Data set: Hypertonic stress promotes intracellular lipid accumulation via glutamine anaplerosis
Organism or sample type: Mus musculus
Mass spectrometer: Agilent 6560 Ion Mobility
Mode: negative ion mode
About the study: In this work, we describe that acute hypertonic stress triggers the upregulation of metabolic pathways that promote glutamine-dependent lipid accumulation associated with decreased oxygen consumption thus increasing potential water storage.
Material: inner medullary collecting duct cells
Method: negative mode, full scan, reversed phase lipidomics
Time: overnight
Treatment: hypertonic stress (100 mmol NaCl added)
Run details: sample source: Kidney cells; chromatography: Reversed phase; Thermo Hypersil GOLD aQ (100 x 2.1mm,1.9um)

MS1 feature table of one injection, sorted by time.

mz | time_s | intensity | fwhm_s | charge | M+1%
751.043 | 1102 | 1.4e4 | 435 | - | -
1131.073 | 1104 | 9.4e3 | 392 | - | -
1103.071 | 1105 | 1.0e4 | 388 | - | -
304.997 | 1106 | 1.5e4 | 27 | - | -
254.995 | 1106 | 1.4e4 | 19 | - | -
264.991 | 1106 | 1.1e4 | 7 | - | -
219.003 | 1106 | 8.8e3 | 8 | - | -
1375.962 | 1107 | 1.6e4 | 28 | - | -
230.987 | 1107 | 1.5e4 | 46 | - | -
292.998 | 1107 | 1.2e4 | 69 | - | -
271.000 | 1107 | 1.1e4 | 22 | - | -
218.988 | 1107 | 1.0e4 | 8 | - | -
1127.075 | 1108 | 9.2e3 | 378 | - | -
1113.074 | 1108 | 9.1e3 | 361 | - | -
573.028 | 1109 | 1.5e4 | 447 | - | -
617.031 | 1109 | 1.4e4 | 448 | - | -
521.026 | 1109 | 1.1e4 | 11 | - | -
1097.072 | 1109 | 9.2e3 | 378 | - | -
431.013 | 1110 | 1.8e4 | 292 | - | -
427.015 | 1110 | 1.6e4 | 446 | - | -
481.018 | 1110 | 1.6e4 | 300 | - | -
1376.968 | 1110 | 1.3e4 | 26 | - | -
241.009 | 1110 | 1.2e4 | 11 | - | -
357.191 | 1110 | 8.0e3 | 12 | - | -
331.002 | 1111 | 1.8e4 | 109 | - | -
254.988 | 1111 | 1.8e4 | 13 | - | -
639.035 | 1111 | 1.4e4 | 246 | - | -
825.049 | 1111 | 1.3e4 | 451 | - | -
849.053 | 1111 | 1.3e4 | 450 | - | -
1443.021 | 1111 | 1.2e4 | 22 | - | -
911.057 | 1111 | 1.2e4 | 443 | - | -
915.057 | 1111 | 1.2e4 | 449 | - | -
1077.069 | 1111 | 1.0e4 | 388 | - | -
816.578 | 1111 | 8.2e3 | 16 | - | -
487.019 | 1112 | 2.0e4 | 446 | - | -
240.991 | 1112 | 9.3e3 | 11 | - | -
927.948 | 1113 | 9.8e3 | 23 | - | -
212.996 | 1113 | 9.5e3 | 4 | - | -
201.113 | 1113 | 7.9e3 | 31 | - | -
511.023 | 1114 | 1.6e4 | 218 | - | -
241.005 | 1114 | 1.4e4 | 13 | - | -
761.044 | 1114 | 1.3e4 | 453 | - | -
465.018 | 1115 | 1.9e4 | 446 | - | -
1442.012 | 1115 | 1.3e4 | 25 | - | -
255.005 | 1115 | 1.1e4 | 7 | - | -
944.940 | 1116 | 2.5e4 | 147 | - | -
359.003 | 1116 | 2.0e4 | 442 | - | -
613.029 | 1116 | 1.6e4 | 446 | - | -
767.046 | 1116 | 1.4e4 | 446 | - | -
297.002 | 1117 | 1.4e4 | 127 | - | -
329.005 | 1117 | 1.4e4 | 400 | - | -
271.003 | 1117 | 1.1e4 | 12 | - | -
497.022 | 1118 | 1.7e4 | 445 | - | -
231.003 | 1118 | 1.3e4 | 46 | - | -
881.054 | 1118 | 1.2e4 | 452 | - | -
270.997 | 1118 | 1.1e4 | 14 | - | -
1415.996 | 1118 | 8.5e3 | 9 | 1 | 85
565.026 | 1119 | 1.5e4 | 446 | - | -
265.009 | 1119 | 9.2e3 | 9 | - | -
832.606 | 1119 | 9.0e3 | 48 | - | -
166.994 | 1119 | 8.4e3 | 8 | - | -
1153.078 | 1119 | 8.3e3 | 77 | - | -
319.002 | 1120 | 2.2e4 | 448 | - | -
343.005 | 1120 | 1.5e4 | 445 | - | -
178.995 | 1120 | 8.1e3 | 30 | - | -
509.022 | 1121 | 1.6e4 | 444 | - | -
264.991 | 1121 | 1.3e4 | 9 | - | -
357.190 | 1121 | 8.0e3 | 14 | - | -
236.997 | 1122 | 1.7e4 | 289 | - | -
479.021 | 1122 | 1.6e4 | 445 | - | -
457.016 | 1122 | 1.5e4 | 424 | - | -
257.175 | 1122 | 8.6e3 | 56 | - | -
559.027 | 1123 | 1.5e4 | 444 | - | -
266.999 | 1123 | 1.2e4 | 50 | - | -
260.999 | 1123 | 1.1e4 | 11 | - | -
295.017 | 1123 | 9.7e3 | 15 | - | -
1123.074 | 1123 | 8.7e3 | 281 | - | -
423.011 | 1124 | 2.0e4 | 397 | - | -
242.988 | 1124 | 1.5e4 | 23 | - | -
244.985 | 1124 | 1.3e4 | 9 | - | -
238.995 | 1124 | 8.6e3 | 15 | - | -
242.991 | 1125 | 1.7e4 | 150 | - | -
775.045 | 1125 | 1.4e4 | 446 | - | -
245.002 | 1125 | 1.3e4 | 9 | - | -
219.004 | 1125 | 1.1e4 | 34 | - | -
1185.082 | 1125 | 8.0e3 | 45 | - | -
505.018 | 1126 | 1.8e4 | 443 | - | -
747.043 | 1126 | 1.4e4 | 446 | - | -
779.046 | 1126 | 1.4e4 | 447 | - | -
218.988 | 1126 | 1.1e4 | 34 | - | -
243.004 | 1126 | 1.1e4 | 23 | - | -
199.000 | 1126 | 9.1e3 | 128 | - | -
313.238 | 1126 | 8.8e3 | 12 | - | -
1169.081 | 1126 | 8.2e3 | 64 | - | -
301.004 | 1127 | 1.8e4 | 404 | - | -
661.035 | 1127 | 1.5e4 | 443 | - | -
491.019 | 1127 | 1.4e4 | 447 | - | -
337.027 | 1127 | 1.2e4 | 11 | - | -
311.004 | 1127 | 1.1e4 | 61 | - | -
1059.066 | 1127 | 1.0e4 | 389 | - | -
